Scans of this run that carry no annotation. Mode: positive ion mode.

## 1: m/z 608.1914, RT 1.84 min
87.0448:3 104.0707:17 134.0326:15 163.0595:4 190.0507:2 238.8005:2 266.0525:2 266.0744:89 365.1050:100 455.7213:2

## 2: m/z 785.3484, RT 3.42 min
269.1059:26 284.3099:2 287.1172:3 335.2862:4 335.3256:5 389.1481:100 407.1609:3 435.1534:47 595.6321:2 746.2259:4

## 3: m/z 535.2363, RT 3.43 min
193.0129:1 200.9900:1 201.0356:1 203.0526:1 355.1311:1 355.1726:16 357.1880:20 364.1874:1 373.1841:1 535.2358:100

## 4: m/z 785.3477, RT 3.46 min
141.1759:6 209.9673:5 269.1054:23 351.7179:6 389.1484:100 407.1550:8 435.1523:48 470.9916:6 500.7885:7 627.6008:5

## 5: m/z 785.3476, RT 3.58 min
269.1057:42 287.1162:19 389.1483:21 407.1590:24 435.1534:100 449.1712:4 739.3378:5

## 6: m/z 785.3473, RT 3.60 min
269.1056:47 287.1165:20 389.1474:24 407.1584:27 435.1537:100 739.3405:5

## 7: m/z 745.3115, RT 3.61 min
135.1170:13 153.1275:30 242.9986:16 251.0750:24 293.0861:31 335.0963:31 359.0977:20 377.1072:100 395.1174:44 403.1956:40

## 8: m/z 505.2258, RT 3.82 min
81.0342:1 147.0439:34 161.8713:1 165.0547:2 309.0970:2 325.1432:1 343.1539:14 461.2001:5 487.2119:7 505.2252:100

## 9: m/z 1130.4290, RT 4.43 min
85.0288:8 111.0440:3 129.0545:13 147.0649:3 163.0388:100 181.0495:3 189.0756:19 309.0974:5 325.0914:62 471.1503:4

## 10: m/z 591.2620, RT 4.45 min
121.0289:14 147.0435:29 148.0477:14 201.0365:77 203.0526:60 232.0703:100 233.0778:53 349.3172:14 364.6539:13 381.1307:77

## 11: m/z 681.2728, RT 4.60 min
85.0288:4 105.0696:5 136.1127:5 147.0438:14 258.8297:5 323.0628:8 369.8348:6 519.2207:13 681.2704:100

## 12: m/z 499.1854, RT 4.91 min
219.0172:2 237.0282:2 311.1530:4 395.1738:29 413.1840:100 425.2141:4 455.1934:80 469.2045:2

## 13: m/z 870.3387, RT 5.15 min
127.0390:5 129.0547:8 135.0804:5 161.0596:41 164.0705:6 187.0600:6 189.0755:6 205.0705:4 298.1435:100 486.2118:46

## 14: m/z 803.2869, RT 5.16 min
284.0914:37 326.1014:33 372.1078:27 404.1126:100 422.1228:100 432.1082:33 440.1339:28 450.1167:46 468.1287:42 486.1398:24

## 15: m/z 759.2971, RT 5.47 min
308.0913:28 326.1019:100 354.0968:22 372.1074:71 434.1229:19 444.1071:16 462.1176:19 470.1446:21 480.1282:42 498.1389:24

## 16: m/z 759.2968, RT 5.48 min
308.0916:28 326.1020:100 354.0968:21 372.1075:79 434.1221:20 444.1071:19 462.1169:24 470.1456:17 480.1288:48 498.1390:25

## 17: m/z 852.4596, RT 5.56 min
161.0593:31 227.1279:23 249.1847:100 267.1957:30 298.1433:76 357.2052:19 375.2166:43 393.2266:54 411.2380:80 429.2496:33

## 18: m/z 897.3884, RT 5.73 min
129.0546:2 161.0596:23 162.0631:3 187.0597:2 189.0755:2 205.0707:3 298.1435:100 299.1467:14 486.2118:45 487.2153:12

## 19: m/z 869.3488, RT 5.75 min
161.0597:24 187.0599:4 205.0709:3 298.1434:100 314.1364:3 315.1414:2 486.2119:42 503.2098:3

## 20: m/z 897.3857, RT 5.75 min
69.0341:2 127.0390:4 129.0546:5 161.0595:31 187.0599:5 189.0753:3 205.0702:4 298.1433:100 299.1479:4 486.2116:28

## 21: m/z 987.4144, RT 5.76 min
161.0595:24 298.1434:100 595.2798:55

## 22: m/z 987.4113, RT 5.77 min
109.0287:2 121.0651:5 127.0389:2 161.0596:34 187.0601:3 218.0803:4 298.1434:100 595.2795:31

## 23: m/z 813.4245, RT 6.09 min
147.0015:3 225.2843:4 313.2762:5 349.1971:6 414.3792:4 487.2168:17 567.2769:11 747.3915:4 751.0497:4 813.4224:100

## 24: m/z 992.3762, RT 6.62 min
97.0289:6 121.0646:6 123.0444:5 141.0546:7 159.0649:15 161.0596:46 298.1436:100 486.2128:24 670.5101:6 765.2379:5

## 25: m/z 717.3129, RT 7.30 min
545.4553:2 559.2142:2 576.5039:2 597.3073:2 616.2210:2 619.2362:8 643.2424:13 644.2465:11 699.3027:7 717.3119:100

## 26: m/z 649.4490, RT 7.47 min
59.0499:4 131.1068:6 177.0883:100 193.1196:39 207.0988:52 223.1300:99 253.1405:61 269.1721:8 299.1827:8 369.2240:4

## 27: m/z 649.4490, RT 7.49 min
131.1067:5 177.0883:96 193.1195:37 207.0988:51 223.1301:100 253.1405:61 269.1718:7 283.1511:4 299.1824:8 369.2238:5

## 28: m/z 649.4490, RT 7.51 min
131.1064:5 177.0882:96 193.1196:37 207.0988:53 223.1300:100 251.1247:4 253.1405:61 269.1719:8 299.1822:8 369.2239:7

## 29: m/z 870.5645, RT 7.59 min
459.2177:3 519.2386:13 520.2459:10 531.2388:12 533.2540:5 548.2786:6 591.2599:12 592.2671:24 593.2748:4 870.5637:100

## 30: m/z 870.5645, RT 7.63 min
459.2169:4 519.2385:12 520.2462:9 531.2386:13 533.2546:5 548.2778:7 591.2599:11 592.2672:24 838.5380:4 870.5639:100

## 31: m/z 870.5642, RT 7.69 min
459.2170:3 519.2385:13 520.2463:8 531.2386:12 533.2543:6 548.2780:6 591.2598:11 592.2668:24 593.2745:5 870.5635:100

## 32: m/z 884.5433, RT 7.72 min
533.2177:19 534.2257:9 545.2180:37 547.2330:10 562.2567:8 605.2390:37 606.2460:29 607.2534:4 852.5176:7 884.5431:100

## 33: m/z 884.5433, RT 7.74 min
533.2177:20 534.2253:10 545.2179:39 547.2334:11 562.2567:8 605.2390:38 606.2459:29 607.2540:5 852.5173:8 884.5432:100

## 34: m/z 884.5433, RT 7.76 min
533.2178:18 534.2249:9 545.2180:34 547.2338:10 562.2573:8 574.2195:4 605.2390:37 606.2458:29 852.5175:8 884.5434:100

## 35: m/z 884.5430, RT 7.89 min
533.2178:18 534.2251:9 545.2181:36 547.2339:10 562.2567:7 605.2391:40 606.2459:30 607.2535:5 852.5162:8 884.5433:100

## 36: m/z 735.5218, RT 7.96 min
59.0498:4 131.1067:5 177.0882:79 193.1194:72 207.0987:23 223.1299:100 239.1613:7 253.1405:25 269.1715:16 339.2144:4

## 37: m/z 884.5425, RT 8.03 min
533.2175:19 534.2249:10 545.2178:34 547.2333:11 562.2564:8 605.2390:38 606.2457:30 607.2541:6 852.5170:8 884.5427:100

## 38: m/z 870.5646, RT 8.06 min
519.2386:12 520.2461:9 531.2385:13 533.2536:5 548.2778:7 591.2597:11 592.2670:25 593.2748:4 838.5394:3 870.5637:100

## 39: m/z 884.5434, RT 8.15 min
533.2177:18 534.2246:9 545.2178:33 547.2336:11 562.2573:7 605.2388:37 606.2457:28 607.2545:6 852.5168:8 884.5430:100

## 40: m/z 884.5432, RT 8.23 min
533.2173:19 534.2246:9 545.2178:37 547.2334:14 562.2567:7 605.2387:39 606.2457:32 607.2535:8 852.5177:7 884.5430:100

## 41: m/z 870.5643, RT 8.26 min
519.2385:13 520.2464:10 531.2387:13 533.2538:6 548.2776:6 591.2600:11 592.2670:25 593.2746:4 838.5369:3 870.5638:100

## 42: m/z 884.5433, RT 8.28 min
533.2174:19 534.2247:9 545.2180:34 547.2336:11 562.2563:8 605.2388:36 606.2460:30 607.2548:7 852.5155:7 884.5432:100

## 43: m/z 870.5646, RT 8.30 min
459.2173:4 519.2385:13 520.2465:8 531.2387:13 533.2546:6 548.2781:7 591.2597:11 592.2670:26 593.2753:4 870.5638:100

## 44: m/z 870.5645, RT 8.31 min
459.2170:3 519.2383:12 520.2462:9 531.2385:12 533.2545:6 548.2778:6 591.2593:10 592.2670:24 593.2747:5 870.5635:100

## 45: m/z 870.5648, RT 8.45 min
519.2386:13 520.2463:9 531.2386:12 533.2540:6 548.2773:6 591.2596:10 592.2672:24 593.2750:5 838.5361:4 870.5638:100

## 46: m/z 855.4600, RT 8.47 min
282.9794:42 300.9899:22 313.2731:18 317.1784:16 335.2573:15 577.2352:100 595.2446:19 599.2195:85 617.2291:14 855.4590:97

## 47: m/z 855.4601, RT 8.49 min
264.9683:11 282.9793:33 283.0184:14 300.9895:20 313.2738:22 335.2573:14 577.2351:80 595.2443:20 599.2200:75 855.4602:100

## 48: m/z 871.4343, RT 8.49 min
313.2734:39 333.1508:52 335.2575:23 372.9883:31 533.2545:41 592.2684:36 593.2772:100 611.2175:46 615.1917:32 633.2020:33

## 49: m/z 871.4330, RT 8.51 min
298.9520:22 313.2734:69 333.1508:100 335.2578:44 354.9785:23 372.9886:49 593.2803:42 611.2178:43 615.1924:29 633.2014:28

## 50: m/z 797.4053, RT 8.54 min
226.9408:9 282.9671:17 331.1366:6 333.1511:100 389.1763:13 463.1537:21 469.1448:33 519.1771:6 543.1811:5 571.4719:10

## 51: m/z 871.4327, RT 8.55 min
298.9510:26 313.2731:70 333.1507:100 335.2577:45 354.9767:22 372.9878:48 593.2798:23 611.2192:42 615.1878:21 633.2005:25

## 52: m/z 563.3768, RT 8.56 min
177.0881:100 193.1192:12 207.0988:100 223.1300:57 253.1404:71 283.1510:21 329.1924:22 369.2222:5 471.1590:11 522.2238:4

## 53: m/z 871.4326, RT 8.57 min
298.9519:26 313.2737:68 333.1508:100 335.2594:41 354.9779:23 372.9897:46 593.2785:17 611.2195:42 615.1945:23 633.2039:29

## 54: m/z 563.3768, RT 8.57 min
177.0882:89 193.1188:11 207.0987:100 223.1301:48 253.1407:70 283.1517:25 299.1831:6 329.1923:13 369.2223:4 471.1592:10

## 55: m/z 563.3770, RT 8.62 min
78.9149:4 167.2069:4 177.0881:100 193.1192:9 207.0987:82 223.1299:41 253.1406:54 283.1506:16 329.1928:12 358.8458:5

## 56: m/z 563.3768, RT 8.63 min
82.9126:6 177.0883:87 193.1190:12 207.0986:100 223.1302:56 253.1405:74 283.1506:20 299.1833:7 329.1918:18 471.1577:11

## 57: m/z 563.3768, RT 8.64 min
177.0881:99 193.1199:9 207.0987:100 223.1300:50 253.1405:65 283.1505:34 329.1930:24 331.1561:8 378.4347:8 471.3705:8

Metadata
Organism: Teucrium scorodonia
MS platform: Orbitrap Fusion
Material: leaf
Setting: botanical garden, adult live plants
Title: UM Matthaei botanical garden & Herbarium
